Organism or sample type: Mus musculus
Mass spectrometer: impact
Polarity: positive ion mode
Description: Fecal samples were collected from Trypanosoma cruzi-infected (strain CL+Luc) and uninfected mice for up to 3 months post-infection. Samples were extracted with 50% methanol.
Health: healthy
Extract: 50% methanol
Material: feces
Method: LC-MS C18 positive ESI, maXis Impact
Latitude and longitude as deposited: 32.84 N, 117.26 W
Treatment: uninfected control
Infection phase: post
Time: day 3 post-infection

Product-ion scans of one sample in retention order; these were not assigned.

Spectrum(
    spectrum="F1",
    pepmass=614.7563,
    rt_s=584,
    msms=[
    (87.0490,336),
    (99.0839,333),
    (115.0805,413),
    (117.0953,892),
    (133.0898,448),
    (157.1263,359),
    (175.1371,402),
    (233.1780,381),
    (313.1990,429),
    (331.2100,309),
    (389.2500,838),
    (391.2346,382),
    (447.2969,999),
    (448.2996,389),
    (449.2727,551),
    (504.3264,324),
    (505.3366,598),
    (563.3762,586),
    (611.4197,336),
    (612.4222,333),
    (612.8917,484),
    (613.1452,427)
]
)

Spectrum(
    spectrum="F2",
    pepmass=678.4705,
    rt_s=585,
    msms=[
    (87.0501,154),
    (89.0649,99),
    (99.0848,110),
    (108.0905,105),
    (115.0797,208),
    (117.0952,272),
    (133.0890,133),
    (157.1261,191),
    (175.1357,217),
    (349.1870,100),
    (439.2767,95),
    (447.2939,111),
    (477.2998,95),
    (563.3773,102),
    (637.4195,104),
    (674.9550,212),
    (675.4377,735),
    (675.6907,999),
    (675.9420,748),
    (676.1915,403),
    (676.4431,272),
    (676.6937,102)
]
)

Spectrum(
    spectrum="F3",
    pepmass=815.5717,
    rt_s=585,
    msms=[
    (117.0956,27),
    (175.1353,16),
    (186.1281,14),
    (233.1785,12),
    (389.2527,15),
    (447.2949,21),
    (505.3355,18),
    (563.3726,17),
    (621.4232,13),
    (679.4569,19),
    (737.4973,12),
    (756.1712,17),
    (756.5036,20),
    (764.1978,29),
    (764.5278,32),
    (764.8613,20),
    (765.1952,12),
    (812.8887,66),
    (813.2267,89),
    (813.5622,85),
    (813.8973,41),
    (815.5611,999)
]
)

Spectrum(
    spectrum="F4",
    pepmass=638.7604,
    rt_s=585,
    msms=[
    (87.0494,24),
    (89.0643,15),
    (115.0798,30),
    (117.0945,48),
    (133.0896,21),
    (175.1371,24),
    (186.1289,16),
    (313.1993,24),
    (389.2452,26),
    (409.2717,18),
    (447.2940,33),
    (467.3028,17),
    (505.3331,35),
    (563.3718,28),
    (614.7488,33),
    (615.0833,40),
    (619.4257,20),
    (621.4178,17),
    (635.4103,27),
    (636.9365,29),
    (637.1879,45),
    (638.7526,999)
]
)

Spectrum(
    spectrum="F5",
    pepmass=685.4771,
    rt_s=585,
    msms=[
    (87.0483,204),
    (115.0795,221),
    (117.0958,432),
    (133.0896,316),
    (175.1367,357),
    (389.2485,331),
    (418.2593,251),
    (438.2929,190),
    (447.2899,403),
    (505.3260,325),
    (563.3848,311),
    (621.4102,223),
    (629.4246,397),
    (629.7547,315),
    (630.0840,175),
    (639.3987,169),
    (682.0909,418),
    (682.4400,411),
    (682.7812,927),
    (683.1126,999),
    (683.4499,829),
    (683.7828,278)
]
)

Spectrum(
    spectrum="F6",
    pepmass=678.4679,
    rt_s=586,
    msms=[
    (87.0489,326),
    (99.0833,308),
    (108.0899,229),
    (115.0801,351),
    (117.0950,426),
    (133.0908,387),
    (157.1266,293),
    (175.1362,236),
    (177.1166,254),
    (233.1770,210),
    (331.2105,189),
    (389.2504,286),
    (447.2925,318),
    (465.2747,189),
    (505.3320,270),
    (621.4106,219),
    (674.9615,233),
    (675.4386,999),
    (675.6886,879),
    (675.9390,813),
    (676.1948,515),
    (676.4446,405)
]
)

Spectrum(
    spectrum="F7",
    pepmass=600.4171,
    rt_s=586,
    msms=[
    (81.0368,368),
    (99.0839,635),
    (108.0888,398),
    (115.0775,315),
    (117.0957,728),
    (137.1103,381),
    (157.1254,618),
    (175.1362,999),
    (331.2095,332),
    (347.2057,415),
    (371.2466,353),
    (389.2513,521),
    (405.2483,453),
    (424.2780,254),
    (447.2920,567),
    (448.3074,237),
    (463.2899,442),
    (487.3260,264),
    (505.3348,442),
    (506.3101,239),
    (563.3763,485),
    (579.3710,449)
]
)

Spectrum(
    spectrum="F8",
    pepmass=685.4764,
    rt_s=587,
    msms=[
    (99.0851,369),
    (115.0790,426),
    (117.0956,878),
    (133.0900,429),
    (157.1264,410),
    (175.1362,682),
    (349.1827,441),
    (389.2455,608),
    (447.2904,854),
    (505.3222,543),
    (563.3675,402),
    (621.4122,393),
    (629.7552,456),
    (663.7776,446),
    (665.4386,387),
    (679.4657,405),
    (682.0869,438),
    (682.4271,506),
    (682.7823,999),
    (683.1114,892),
    (683.4453,913),
    (683.7794,474)
]
)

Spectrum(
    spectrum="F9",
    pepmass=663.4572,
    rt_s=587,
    msms=[
    (99.0846,390),
    (108.0914,607),
    (115.0801,567),
    (117.0961,999),
    (133.0905,279),
    (157.1263,639),
    (175.1362,543),
    (177.1177,275),
    (233.1764,401),
    (347.2049,248),
    (361.2196,241),
    (389.2495,377),
    (419.2644,264),
    (447.2914,675),
    (463.2908,330),
    (479.2847,310),
    (621.4171,302),
    (653.4016,286),
    (660.4271,418),
    (660.9229,247),
    (661.0934,296),
    (661.4363,414)
]
)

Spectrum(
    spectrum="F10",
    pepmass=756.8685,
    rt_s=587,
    msms=[
    (99.0847,324),
    (117.0946,623),
    (175.1365,377),
    (233.1767,349),
    (380.2461,501),
    (389.2515,569),
    (409.2693,632),
    (438.2898,999),
    (438.7905,458),
    (447.2928,457),
    (467.3102,759),
    (467.8128,358),
    (496.3305,758),
    (496.8329,439),
    (505.3359,309),
    (525.3500,742),
    (525.8569,321),
    (554.3711,487),
    (554.8759,313),
    (583.3928,370),
    (737.5009,329),
    (755.0047,337)
]
)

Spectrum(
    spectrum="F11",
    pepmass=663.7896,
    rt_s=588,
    msms=[
    (87.0492,549),
    (89.0653,240),
    (99.0849,424),
    (108.0900,277),
    (115.0799,630),
    (117.0950,999),
    (133.0908,349),
    (157.1260,569),
    (175.1374,860),
    (233.1762,504),
    (284.8179,233),
    (347.2056,256),
    (389.2521,269),
    (421.2377,290),
    (435.2567,242),
    (447.2954,442),
    (453.3034,246),
    (507.3325,241),
    (563.3755,313),
    (660.6857,231),
    (661.4283,506)
]
)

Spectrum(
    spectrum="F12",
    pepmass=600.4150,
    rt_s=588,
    msms=[
    (87.0518,263),
    (99.0836,271),
    (115.0829,384),
    (117.0944,905),
    (133.0891,279),
    (137.1106,457),
    (157.1117,285),
    (175.1377,320),
    (233.1768,336),
    (331.2099,301),
    (380.2512,379),
    (389.2518,999),
    (447.2920,801),
    (453.2949,290),
    (463.2907,287),
    (477.3056,338),
    (482.3189,416),
    (505.3328,693),
    (563.3778,567),
    (593.3972,269)
]
)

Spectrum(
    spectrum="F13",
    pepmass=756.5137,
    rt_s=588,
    msms=[
    (117.0949,46),
    (175.1358,67),
    (380.2506,70),
    (389.2539,47),
    (409.2682,102),
    (409.7685,47),
    (438.2895,91),
    (438.7928,40),
    (447.2935,69),
    (467.3119,102),
    (467.8124,55),
    (496.3318,76),
    (496.8358,40),
    (505.3349,43),
    (525.3514,74),
    (525.8547,41),
    (554.3760,61),
    (563.3787,36),
    (583.3920,29),
    (679.4609,32),
    (737.5036,36),
    (756.5043,999)
]
)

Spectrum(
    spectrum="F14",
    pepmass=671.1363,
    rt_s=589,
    msms=[
    (87.0487,461),
    (115.0791,454),
    (117.0956,824),
    (157.1275,403),
    (175.1372,541),
    (186.1285,460),
    (233.1775,507),
    (363.2014,540),
    (389.2534,923),
    (409.2702,489),
    (425.2676,448),
    (447.2940,999),
    (454.2820,749),
    (483.3089,613),
    (505.3319,590),
    (563.3734,493),
    (621.4204,452),
    (653.4108,431),
    (668.1054,878),
    (668.4327,668),
    (668.7729,573),
    (669.1072,586)
]
)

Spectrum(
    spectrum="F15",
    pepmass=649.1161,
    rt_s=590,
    msms=[
    (87.0496,454),
    (99.0855,638),
    (108.0903,275),
    (115.0812,426),
    (117.0954,743),
    (133.0903,274),
    (157.1268,764),
    (166.1327,423),
    (175.1365,999),
    (233.1793,300),
    (319.1731,225),
    (361.2201,231),
    (377.2178,250),
    (389.2519,279),
    (429.2817,216),
    (433.2742,215),
    (447.2969,408),
    (505.3348,274),
    (551.3434,232),
    (563.3742,373),
    (646.4089,384),
    (647.4350,245)
]
)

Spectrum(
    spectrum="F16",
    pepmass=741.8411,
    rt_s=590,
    msms=[
    (87.0489,206),
    (89.0643,175),
    (99.0850,367),
    (108.0908,234),
    (115.0792,387),
    (117.0947,999),
    (133.0903,394),
    (157.1264,278),
    (175.1366,507),
    (233.1783,421),
    (687.1491,202),
    (687.4533,682),
    (687.7850,524),
    (688.1314,203),
    (688.4583,182),
    (711.4567,173),
    (737.5004,182),
    (738.5013,193),
    (738.8000,234),
    (738.9952,213),
    (739.2614,210),
    (739.4841,400)
]
)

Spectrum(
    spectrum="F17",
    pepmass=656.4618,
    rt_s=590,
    msms=[
    (115.0783,175),
    (117.0956,487),
    (133.0917,227),
    (175.1364,297),
    (374.2307,176),
    (377.2200,161),
    (389.2517,248),
    (403.2503,153),
    (409.2717,170),
    (432.2742,258),
    (447.2952,325),
    (461.2918,191),
    (490.3176,164),
    (505.3331,203),
    (519.3334,185),
    (653.4263,999),
    (653.6765,802),
    (653.7649,451),
    (653.9290,744),
    (654.0997,250),
    (654.1793,501),
    (654.4302,345)
]
)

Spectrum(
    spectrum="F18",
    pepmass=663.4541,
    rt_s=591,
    msms=[
    (99.0846,9),
    (108.0917,12),
    (115.0802,12),
    (117.0952,19),
    (133.0887,12),
    (157.1262,14),
    (175.1376,17),
    (233.1767,10),
    (371.2453,8),
    (374.2325,9),
    (389.2542,16),
    (403.2514,9),
    (447.2967,17),
    (479.2823,10),
    (505.3346,14),
    (563.3728,9),
    (621.4153,9),
    (660.4268,8),
    (660.6738,10),
    (660.9280,10),
    (661.4344,9),
    (663.4459,999)
]
)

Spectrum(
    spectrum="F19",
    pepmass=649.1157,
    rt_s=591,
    msms=[
    (81.0361,289),
    (87.0484,435),
    (99.0848,306),
    (108.0903,564),
    (115.0792,436),
    (117.0955,999),
    (157.1260,469),
    (175.1368,957),
    (233.1795,507),
    (371.2431,367),
    (377.2152,312),
    (389.2563,531),
    (435.2586,503),
    (438.2910,294),
    (447.2941,790),
    (448.3010,306),
    (491.3199,302),
    (493.3011,360),
    (505.3386,538),
    (563.3761,500),
    (621.4206,451),
    (647.4587,343)
]
)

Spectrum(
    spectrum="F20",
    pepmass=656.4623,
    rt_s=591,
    msms=[
    (117.0962,497),
    (175.1377,367),
    (233.1786,237),
    (389.2545,462),
    (403.2545,273),
    (409.2705,318),
    (432.2741,253),
    (447.2956,521),
    (461.2958,467),
    (467.3126,266),
    (490.3125,304),
    (505.3392,394),
    (519.3339,254),
    (563.3751,321),
    (621.4177,296),
    (653.4285,999),
    (653.6790,952),
    (653.7650,308),
    (653.9291,711),
    (654.0931,386),
    (654.1805,336),
    (654.4448,280)
]
)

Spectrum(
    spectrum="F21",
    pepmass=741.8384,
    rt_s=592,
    msms=[
    (87.0491,18),
    (99.0859,10),
    (108.0902,14),
    (115.0798,22),
    (117.0952,39),
    (133.0909,12),
    (157.1263,10),
    (175.1374,26),
    (233.1770,11),
    (389.2509,10),
    (563.3712,10),
    (621.4209,9),
    (679.4554,11),
    (687.4540,14),
    (687.7964,10),
    (688.1281,12),
    (688.4630,10),
    (738.4830,10),
    (739.1353,10),
    (739.4871,11),
    (739.7787,10),
    (741.8286,999)
]
)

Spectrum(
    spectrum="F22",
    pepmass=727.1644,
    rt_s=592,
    msms=[
    (87.0495,12),
    (99.0865,11),
    (108.0910,9),
    (115.0803,12),
    (117.0963,28),
    (133.0912,20),
    (157.1245,12),
    (175.1363,17),
    (177.1160,9),
    (233.1796,11),
    (389.2510,8),
    (403.2530,9),
    (463.2966,9),
    (505.3327,9),
    (672.7716,10),
    (673.1137,17),
    (685.7123,9),
    (723.4796,11),
    (724.1243,9),
    (724.4914,18),
    (725.4834,10),
    (727.1547,999)
]
)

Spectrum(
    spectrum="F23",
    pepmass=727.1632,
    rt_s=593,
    msms=[
    (99.0856,8),
    (115.0793,9),
    (117.0945,24),
    (133.0909,19),
    (157.1258,12),
    (175.1368,23),
    (177.1145,8),
    (186.1294,8),
    (233.1785,11),
    (388.2469,9),
    (389.2487,8),
    (402.2520,8),
    (447.2838,9),
    (453.2952,7),
    (461.2946,9),
    (672.7766,14),
    (673.1098,12),
    (685.2108,7),
    (724.1382,8),
    (724.4731,11),
    (725.4730,12),
    (727.1537,999)
]
)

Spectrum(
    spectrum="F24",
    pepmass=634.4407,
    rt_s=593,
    msms=[
    (99.0853,100),
    (108.0905,127),
    (115.0783,78),
    (117.0946,148),
    (157.1249,92),
    (175.1365,171),
    (233.1773,83),
    (291.2184,81),
    (333.1891,92),
    (389.2531,130),
    (447.2933,138),
    (449.2776,89),
    (505.3313,97),
    (507.3152,72),
    (563.3708,89),
    (621.4187,75),
    (631.4115,710),
    (631.6629,999),
    (631.9149,654),
    (632.1649,500),
    (632.4210,210),
    (632.6642,106)
]
)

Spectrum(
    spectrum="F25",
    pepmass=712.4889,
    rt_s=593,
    msms=[
    (87.0480,15),
    (89.0640,12),
    (99.0837,12),
    (117.0960,18),
    (133.0918,19),
    (157.1263,13),
    (175.1359,19),
    (233.1782,12),
    (405.2477,13),
    (419.2565,13),
    (461.2924,14),
    (497.3219,11),
    (535.3422,15),
    (658.1007,15),
    (658.4286,11),
    (708.8130,14),
    (709.4662,33),
    (709.7891,12),
    (710.4724,33),
    (710.7277,37),
    (710.9799,24),
    (712.4785,999)
]
)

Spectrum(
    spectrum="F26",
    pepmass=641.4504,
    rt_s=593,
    msms=[
    (115.0791,393),
    (117.0959,771),
    (133.0902,516),
    (175.1349,575),
    (186.1284,492),
    (381.2354,497),
    (389.2525,999),
    (391.2325,476),
    (410.2623,559),
    (438.2896,509),
    (439.2818,572),
    (447.2941,772),
    (449.2758,492),
    (468.2999,547),
    (505.3358,708),
    (637.9312,390),
    (638.4096,422),
    (638.6610,410),
    (638.7612,638),
    (639.0873,743),
    (639.4217,761),
    (639.7639,417)
]
)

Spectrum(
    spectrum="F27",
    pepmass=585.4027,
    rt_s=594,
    msms=[
    (117.0953,14),
    (175.1359,10),
    (331.2100,9),
    (375.2360,12),
    (389.2534,16),
    (447.2952,10),
    (581.9059,12),
    (583.3998,11),
    (583.8965,16),
    (585.3955,999)
]
)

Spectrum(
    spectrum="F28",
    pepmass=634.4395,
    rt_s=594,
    msms=[
    (87.0495,194),
    (99.0838,149),
    (108.0889,160),
    (117.0942,354),
    (157.1258,154),
    (175.1370,225),
    (233.1785,140),
    (331.2071,126),
    (389.2502,307),
    (391.2291,146),
    (405.2503,154),
    (447.2915,277),
    (449.2765,127),
    (505.3371,219),
    (507.3142,150),
    (563.3771,232),
    (621.4166,202),
    (631.4106,851),
    (631.6624,999),
    (631.9137,676),
    (632.1622,598),
    (632.4257,212)
]
)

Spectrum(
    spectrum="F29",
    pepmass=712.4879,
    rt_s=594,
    msms=[
    (87.0502,7),
    (115.0786,11),
    (117.0950,26),
    (133.0906,10),
    (157.1257,12),
    (175.1352,18),
    (435.2591,7),
    (468.2917,7),
    (533.3506,7),
    (658.0995,10),
    (658.4365,7),
    (663.7706,8),
    (673.9487,7),
    (674.2057,8),
    (674.4531,7),
    (681.4323,8),
    (709.4689,10),
    (710.1298,7),
    (710.4817,10),
    (710.7321,22),
    (710.9791,27),
    (712.4772,999)
]
)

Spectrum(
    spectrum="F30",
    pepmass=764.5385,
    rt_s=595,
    msms=[
    (175.1367,17),
    (380.2478,16),
    (389.2528,18),
    (409.2713,28),
    (438.2870,21),
    (447.2939,26),
    (467.3114,36),
    (467.8121,16),
    (496.3327,24),
    (525.8517,16),
    (554.3734,20),
    (563.3734,17),
    (621.4182,19),
    (712.1415,60),
    (712.4783,63),
    (712.8085,37),
    (737.4990,24),
    (741.4883,17),
    (741.8309,25),
    (742.1671,20),
    (761.1658,16),
    (764.5280,999)
]
)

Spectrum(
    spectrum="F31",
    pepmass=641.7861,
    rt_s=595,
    msms=[
    (117.0954,916),
    (157.1084,659),
    (175.1366,547),
    (177.1184,426),
    (186.1280,418),
    (233.1788,502),
    (333.1916,438),
    (371.2411,490),
    (380.2411,430),
    (381.2372,474),
    (389.2533,899),
    (391.2309,413),
    (410.2571,404),
    (439.2799,591),
    (447.2930,999),
    (468.3049,645),
    (505.3372,654),
    (526.3399,413),
    (563.3723,471),
    (638.6569,576),
    (639.0895,534),
    (639.4183,454)
]
)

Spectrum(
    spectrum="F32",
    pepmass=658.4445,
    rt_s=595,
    msms=[
    (87.0482,430),
    (115.0786,375),
    (117.0932,704),
    (133.0895,368),
    (175.1364,612),
    (233.1790,459),
    (377.2153,389),
    (389.2507,800),
    (403.2489,441),
    (409.2669,439),
    (432.2709,581),
    (438.2895,422),
    (447.2927,999),
    (461.2945,592),
    (490.3106,524),
    (505.3310,495),
    (548.3521,399),
    (621.4148,401),
    (634.0958,872),
    (634.4293,848),
    (634.7664,560),
    (656.9294,657)
]
)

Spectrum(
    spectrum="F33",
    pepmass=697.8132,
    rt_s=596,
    msms=[
    (87.0497,247),
    (99.0855,172),
    (115.0789,171),
    (117.0954,388),
    (133.0901,208),
    (157.1257,200),
    (175.1378,280),
    (177.1154,133),
    (233.1773,132),
    (366.2298,131),
    (389.2550,182),
    (449.2681,146),
    (505.3314,136),
    (507.3163,140),
    (563.3792,130),
    (623.3942,133),
    (679.4561,126),
    (695.2200,130),
    (695.4701,288),
    (695.7344,139),
    (695.9692,877),
    (696.2203,999)
]
)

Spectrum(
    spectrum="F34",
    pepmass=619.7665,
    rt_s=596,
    msms=[
    (87.0486,547),
    (99.0839,442),
    (108.0908,308),
    (115.0789,328),
    (117.0956,696),
    (133.0874,368),
    (137.1116,419),
    (157.1259,590),
    (175.1374,727),
    (233.1764,385),
    (347.2052,333),
    (389.2564,628),
    (405.2459,550),
    (424.2748,312),
    (429.2820,363),
    (447.2927,746),
    (475.9948,322),
    (505.3359,636),
    (540.0067,999),
    (563.3779,645),
    (616.4086,337),
    (616.6494,337)
]
)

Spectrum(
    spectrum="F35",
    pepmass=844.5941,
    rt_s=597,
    msms=[
    (99.0843,9),
    (117.0952,14),
    (157.1074,9),
    (175.1360,8),
    (186.1279,10),
    (389.2500,9),
    (447.2926,14),
    (505.3394,17),
    (563.3722,13),
    (621.4191,13),
    (679.4604,21),
    (790.1910,45),
    (790.5278,66),
    (790.8628,39),
    (791.1962,21),
    (795.5381,9),
    (841.5841,44),
    (841.9153,64),
    (842.2485,80),
    (842.5837,58),
    (842.9149,42),
    (844.5833,999)
]
)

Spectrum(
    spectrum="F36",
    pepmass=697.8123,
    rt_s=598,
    msms=[
    (99.0857,12),
    (108.0908,7),
    (115.0803,10),
    (117.0958,20),
    (133.0917,8),
    (157.1282,11),
    (175.1369,11),
    (233.1798,7),
    (439.2845,7),
    (447.2922,9),
    (454.2953,7),
    (483.3115,6),
    (505.3396,10),
    (621.4218,7),
    (643.7641,7),
    (653.4058,8),
    (679.4619,10),
    (695.2253,9),
    (695.4645,8),
    (695.9702,32),
    (696.2228,42),
    (697.8034,999)
]
)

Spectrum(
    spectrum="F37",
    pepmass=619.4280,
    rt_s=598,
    msms=[
    (87.0482,8),
    (108.0904,12),
    (115.0787,10),
    (117.0953,15),
    (175.1369,17),
    (313.1992,7),
    (347.2094,10),
    (389.2567,16),
    (405.2510,10),
    (409.2697,6),
    (447.2975,13),
    (477.3107,6),
    (505.3396,13),
    (540.0088,13),
    (558.0168,10),
    (563.3738,15),
    (593.3913,7),
    (616.1730,7),
    (616.4150,12),
    (616.6506,7),
    (616.8966,6),
    (619.4194,999)
]
)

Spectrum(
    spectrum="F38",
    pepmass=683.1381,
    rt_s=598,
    msms=[
    (87.0492,16),
    (99.0855,14),
    (108.0915,21),
    (115.0805,14),
    (117.0956,32),
    (133.0902,24),
    (157.1252,10),
    (175.1370,27),
    (233.1801,11),
    (389.2535,10),
    (447.2987,11),
    (477.3056,10),
    (549.3652,10),
    (563.3770,12),
    (637.4167,10),
    (663.4479,15),
    (679.4531,41),
    (679.7023,37),
    (679.9462,11),
    (680.1929,12),
    (680.4423,18),
    (683.1280,999)
]
)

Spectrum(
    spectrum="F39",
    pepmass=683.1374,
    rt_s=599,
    msms=[
    (89.0642,10),
    (99.0831,9),
    (108.0908,14),
    (115.0783,10),
    (117.0959,25),
    (133.0908,10),
    (157.1263,11),
    (175.1375,16),
    (233.1774,11),
    (313.2009,10),
    (389.2512,9),
    (409.2729,9),
    (447.2997,12),
    (461.2967,9),
    (505.3293,9),
    (563.3742,11),
    (668.4352,10),
    (679.4524,18),
    (679.6895,20),
    (680.4560,10),
    (680.7236,9),
    (683.1285,999)
]
)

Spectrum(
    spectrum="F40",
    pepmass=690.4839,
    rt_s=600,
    msms=[
    (89.0653,519),
    (117.0952,862),
    (157.1272,685),
    (175.1367,577),
    (233.1788,551),
    (389.2518,681),
    (409.2712,566),
    (425.2675,503),
    (447.2966,999),
    (454.2832,508),
    (483.3095,779),
    (505.3349,517),
    (512.3285,598),
    (634.1000,535),
    (634.4302,529),
    (668.1189,496),
    (668.4513,584),
    (668.7886,469),
    (687.4440,925),
    (687.7858,867),
    (688.1221,745),
    (688.4564,488)
]
)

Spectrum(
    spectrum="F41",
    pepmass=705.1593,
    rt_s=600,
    msms=[
    (117.0954,562),
    (175.1364,420),
    (331.2084,340),
    (360.2167,247),
    (389.2457,461),
    (407.2279,266),
    (447.2870,663),
    (476.2997,277),
    (476.7992,245),
    (505.3265,373),
    (534.3466,234),
    (563.3739,473),
    (621.4157,359),
    (679.4551,281),
    (682.7941,920),
    (683.1262,999),
    (683.4612,652),
    (701.4393,272),
    (701.7921,438),
    (702.1251,468),
    (702.4579,355),
    (703.1287,311)
]
)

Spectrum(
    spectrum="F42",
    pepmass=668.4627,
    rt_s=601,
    msms=[
    (87.0495,405),
    (99.0854,459),
    (108.0898,462),
    (115.0790,440),
    (117.0963,999),
    (133.0908,395),
    (157.1098,401),
    (157.1264,615),
    (175.1377,687),
    (233.1784,553),
    (313.1991,419),
    (377.2144,326),
    (389.2536,453),
    (402.2671,332),
    (438.2915,329),
    (447.2989,464),
    (505.3327,517),
    (549.3646,369),
    (563.3768,423),
    (651.4323,350),
    (665.4459,430),
    (666.4562,337)
]
)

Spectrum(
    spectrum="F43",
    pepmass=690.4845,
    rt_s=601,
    msms=[
    (115.0796,543),
    (117.0967,999),
    (133.0909,804),
    (157.1263,628),
    (175.1359,772),
    (363.2006,596),
    (367.2238,535),
    (380.2468,603),
    (389.2540,854),
    (396.2451,612),
    (409.2657,601),
    (425.2693,743),
    (447.2956,778),
    (454.2852,763),
    (483.3048,890),
    (541.3450,571),
    (621.4202,625),
    (668.1137,892),
    (668.4449,616),
    (668.7864,605),
    (688.1229,586),
    (688.4675,548)
]
)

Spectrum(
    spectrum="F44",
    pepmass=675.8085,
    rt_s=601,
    msms=[
    (87.0480,82),
    (115.0801,107),
    (117.0958,146),
    (133.0902,91),
    (175.1374,125),
    (389.2529,156),
    (403.2515,100),
    (409.2706,79),
    (432.2728,120),
    (438.2920,92),
    (447.2950,178),
    (461.2985,108),
    (490.3173,93),
    (619.4136,89),
    (621.4190,81),
    (672.7759,161),
    (673.1163,107),
    (673.4531,197),
    (673.7138,79),
    (673.7847,114),
    (673.9582,715),
    (674.2064,999)
]
)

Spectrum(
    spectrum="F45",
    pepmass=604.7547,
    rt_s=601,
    msms=[
    (87.0493,573),
    (99.0847,332),
    (108.0911,801),
    (115.0798,492),
    (117.0947,999),
    (157.1254,747),
    (175.1361,718),
    (186.1279,314),
    (233.1780,376),
    (313.2028,347),
    (375.2349,261),
    (389.2525,582),
    (419.2611,321),
    (433.2734,340),
    (447.2919,441),
    (467.3184,285),
    (489.3286,347),
    (491.3218,294),
    (505.3400,536),
    (563.3815,545),
    (564.3753,281)
]
)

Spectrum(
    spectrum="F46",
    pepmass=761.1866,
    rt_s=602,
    msms=[
    (117.0950,43),
    (175.1375,31),
    (186.1276,23),
    (380.2488,33),
    (389.2492,25),
    (409.2677,41),
    (409.7713,31),
    (438.2917,38),
    (438.7924,34),
    (447.2912,27),
    (467.3120,59),
    (467.8142,38),
    (496.3332,41),
    (496.8358,28),
    (505.3333,24),
    (525.3579,35),
    (525.8528,24),
    (554.8718,22),
    (679.4561,23),
    (706.8054,19),
    (737.5012,20),
    (761.1766,999)
]
)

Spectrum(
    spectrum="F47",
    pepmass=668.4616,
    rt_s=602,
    msms=[
    (87.0481,10),
    (99.0851,9),
    (108.0900,9),
    (117.0955,20),
    (157.1275,13),
    (166.1334,9),
    (175.1373,18),
    (186.1275,10),
    (331.2143,8),
    (371.2428,8),
    (389.2504,16),
    (391.2362,8),
    (409.2713,8),
    (438.2901,11),
    (439.2770,8),
    (447.2955,13),
    (497.3213,8),
    (505.3383,14),
    (563.3803,8),
    (609.3884,8),
    (665.4442,10),
    (668.4521,999)
]
)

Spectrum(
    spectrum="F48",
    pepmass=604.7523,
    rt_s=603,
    msms=[
    (108.0913,5),
    (117.0956,8),
    (157.1262,7),
    (175.1373,9),
    (233.1808,6),
    (313.1992,5),
    (361.2174,5),
    (373.2424,7),
    (375.2355,6),
    (389.2517,10),
    (409.2717,5),
    (433.2771,7),
    (447.2925,13),
    (460.3063,7),
    (505.3352,8),
    (518.3465,5),
    (563.3862,7),
    (601.8952,6),
    (604.7438,999)
]
)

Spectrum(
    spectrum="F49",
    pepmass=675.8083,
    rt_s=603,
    msms=[
    (117.0959,148),
    (133.0908,89),
    (175.1378,102),
    (319.1770,70),
    (389.2540,116),
    (403.2525,71),
    (409.2722,84),
    (432.2702,130),
    (438.2892,71),
    (447.2960,156),
    (461.2956,105),
    (467.3116,80),
    (505.3342,89),
    (548.3546,68),
    (563.3763,99),
    (672.7716,79),
    (673.1101,69),
    (673.4562,120),
    (673.7095,167),
    (673.7791,81),
    (673.9562,676),
    (674.2062,999)
]
)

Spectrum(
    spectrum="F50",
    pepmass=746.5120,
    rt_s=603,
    msms=[
    (87.0493,12),
    (99.0855,15),
    (108.0907,30),
    (115.0794,21),
    (117.0961,27),
    (133.0909,13),
    (137.1110,10),
    (157.1258,20),
    (175.1362,26),
    (233.1772,17),
    (432.2719,11),
    (447.2895,22),
    (621.4188,12),
    (692.1349,9),
    (692.4634,12),
    (692.7918,12),
    (743.5046,24),
    (743.7484,27),
    (744.0064,25),
    (744.2492,17),
    (744.4990,10),
    (746.5015,999)
]
)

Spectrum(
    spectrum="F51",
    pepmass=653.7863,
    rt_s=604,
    msms=[
    (87.0495,21),
    (108.0905,22),
    (115.0789,18),
    (117.0957,35),
    (133.0905,14),
    (137.1105,14),
    (157.1269,16),
    (175.1369,34),
    (177.1216,12),
    (233.1784,12),
    (380.2529,10),
    (389.2528,23),
    (391.2346,11),
    (409.2661,12),
    (447.2935,18),
    (505.3376,23),
    (563.3746,23),
    (621.4175,15),
    (651.4316,18),
    (651.9470,58),
    (652.1927,74),
    (653.7769,999)
]
)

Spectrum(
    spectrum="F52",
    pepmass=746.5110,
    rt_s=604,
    msms=[
    (99.0841,12),
    (108.0908,13),
    (115.0801,18),
    (117.0953,36),
    (133.0910,11),
    (137.1113,9),
    (157.1261,13),
    (175.1375,22),
    (186.1295,10),
    (233.1807,13),
    (505.3361,12),
    (563.3756,11),
    (621.4119,11),
    (692.4593,15),
    (692.7958,8),
    (737.5029,12),
    (743.5032,34),
    (743.7495,27),
    (743.9940,13),
    (744.2543,10),
    (744.4956,12),
    (746.5022,999)
]
)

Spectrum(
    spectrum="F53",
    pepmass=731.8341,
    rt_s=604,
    msms=[
    (99.0857,9),
    (115.0788,12),
    (117.0961,17),
    (133.0923,17),
    (175.1386,13),
    (233.1790,12),
    (402.2533,8),
    (405.2500,9),
    (417.2673,11),
    (490.3111,9),
    (563.3649,8),
    (593.3964,9),
    (677.4536,19),
    (677.7841,18),
    (678.1172,14),
    (682.7917,11),
    (683.1274,16),
    (683.4616,9),
    (728.8035,9),
    (729.1332,13),
    (729.4735,12),
    (731.8260,999)
]
)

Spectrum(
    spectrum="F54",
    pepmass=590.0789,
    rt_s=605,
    msms=[
    (87.0497,347),
    (99.0861,305),
    (108.0932,377),
    (117.0960,750),
    (137.1127,207),
    (157.1273,587),
    (166.1336,301),
    (175.1333,352),
    (215.1446,217),
    (233.1782,215),
    (291.2191,205),
    (331.2173,247),
    (389.2523,469),
    (447.2934,543),
    (448.2972,244),
    (505.3358,533),
    (563.3793,210),
    (587.3990,272),
    (587.5520,999),
    (587.6409,256),
    (588.4110,232),
    (588.5521,543)
]
)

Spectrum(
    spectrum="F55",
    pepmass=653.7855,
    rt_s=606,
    msms=[
    (87.0496,10),
    (99.0846,7),
    (108.0890,9),
    (115.0805,13),
    (117.0951,20),
    (157.1267,8),
    (175.1365,20),
    (233.1807,9),
    (380.2484,9),
    (389.2535,19),
    (405.2449,7),
    (417.2689,10),
    (447.2962,16),
    (475.3082,9),
    (505.3383,15),
    (563.3795,9),
    (565.3660,9),
    (621.4237,9),
    (651.4332,8),
    (651.9417,37),
    (652.1914,58),
    (653.7769,999)
]
)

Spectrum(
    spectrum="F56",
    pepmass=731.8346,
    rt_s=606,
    msms=[
    (87.0490,8),
    (99.0863,14),
    (108.0906,9),
    (115.0798,8),
    (117.0959,15),
    (133.0914,13),
    (175.1363,12),
    (389.2470,8),
    (402.2596,7),
    (417.2678,7),
    (439.2823,10),
    (447.2892,10),
    (475.3022,8),
    (505.3272,7),
    (507.3175,7),
    (677.4501,10),
    (677.7899,10),
    (678.1168,10),
    (693.7040,8),
    (693.9558,8),
    (729.4706,7),
    (731.8265,999)
]
)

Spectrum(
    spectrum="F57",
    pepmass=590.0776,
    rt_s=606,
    msms=[
    (87.0484,8),
    (99.0853,7),
    (108.0897,7),
    (115.0801,8),
    (117.0955,10),
    (157.1262,17),
    (175.1379,10),
    (313.1978,7),
    (331.2128,7),
    (389.2516,14),
    (390.2548,7),
    (409.2752,8),
    (447.2936,22),
    (505.3420,13),
    (563.3768,10),
    (587.3762,6),
    (587.4111,6),
    (587.5576,23),
    (587.6312,6),
    (588.4093,14),
    (588.5466,14),
    (590.0687,999)
]
)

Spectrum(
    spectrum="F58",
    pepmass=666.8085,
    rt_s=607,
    msms=[
    (117.0955,100),
    (157.1268,47),
    (175.1361,66),
    (313.2003,47),
    (380.2541,47),
    (389.2545,47),
    (409.2708,48),
    (447.2958,120),
    (449.2738,54),
    (496.3318,49),
    (505.3371,96),
    (563.3759,76),
    (623.4011,49),
    (663.1096,203),
    (663.2003,264),
    (663.4464,999),
    (663.7023,336),
    (663.7800,363),
    (663.9543,165),
    (664.1144,173),
    (664.1990,89),
    (664.4398,120)
]
)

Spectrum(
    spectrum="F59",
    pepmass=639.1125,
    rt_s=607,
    msms=[
    (87.0489,460),
    (99.0847,332),
    (108.0912,585),
    (117.0952,999),
    (157.1272,537),
    (175.1346,496),
    (233.1777,464),
    (347.2088,405),
    (389.2578,412),
    (405.2497,400),
    (419.2673,362),
    (447.2963,621),
    (505.3335,527),
    (563.3800,468),
    (621.4204,376),
    (635.1708,362),
    (635.4243,417),
    (635.6734,727),
    (635.9207,460),
    (636.9348,385),
    (637.1945,519),
    (637.4288,495)
]
)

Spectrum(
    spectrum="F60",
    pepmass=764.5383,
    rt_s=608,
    msms=[
    (117.0959,28),
    (175.1368,23),
    (389.2538,21),
    (438.2902,36),
    (467.3141,31),
    (496.3329,32),
    (496.8362,19),
    (525.3530,21),
    (621.4193,21),
    (716.8132,20),
    (721.7401,23),
    (746.1642,41),
    (746.5007,50),
    (746.8397,33),
    (760.8431,423),
    (761.1772,846),
    (761.5110,642),
    (761.8463,279),
    (762.1829,119),
    (762.5178,43),
    (762.8414,36),
    (764.5302,999)
]
)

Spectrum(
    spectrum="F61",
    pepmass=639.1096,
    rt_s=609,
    msms=[
    (87.0484,10),
    (99.0869,9),
    (108.0909,11),
    (117.0954,11),
    (137.1131,7),
    (157.1264,9),
    (175.1371,9),
    (361.2207,7),
    (389.2516,13),
    (405.2464,7),
    (424.2805,6),
    (438.2895,7),
    (447.2973,19),
    (453.2954,6),
    (505.3377,11),
    (563.3781,11),
    (621.4195,11),
    (635.6711,8),
    (636.9340,7),
    (637.1750,9),
    (637.4372,9),
    (639.1007,999)
]
)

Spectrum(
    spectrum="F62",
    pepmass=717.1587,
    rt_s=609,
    msms=[
    (99.0851,5),
    (108.0900,7),
    (117.0949,16),
    (157.1248,10),
    (175.1366,11),
    (233.1779,6),
    (389.2526,7),
    (409.2691,6),
    (425.2648,6),
    (432.2697,6),
    (433.2740,7),
    (447.2943,9),
    (505.3370,7),
    (563.3732,8),
    (662.7709,6),
    (663.1085,6),
    (671.9432,7),
    (679.4612,6),
    (702.4818,7),
    (715.4579,8),
    (717.1500,999)
]
)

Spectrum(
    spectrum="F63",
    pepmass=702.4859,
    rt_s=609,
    msms=[
    (87.0480,191),
    (99.0845,234),
    (115.0805,211),
    (117.0953,454),
    (133.0898,212),
    (157.1279,260),
    (175.1382,262),
    (233.1788,280),
    (446.2906,141),
    (447.2924,241),
    (453.2945,236),
    (653.4377,162),
    (682.6959,140),
    (698.9940,171),
    (699.4725,999),
    (699.7219,945),
    (699.7797,168),
    (699.9783,948),
    (700.2250,457),
    (700.4728,352),
    (700.7131,226),
    (700.9614,171)
]
)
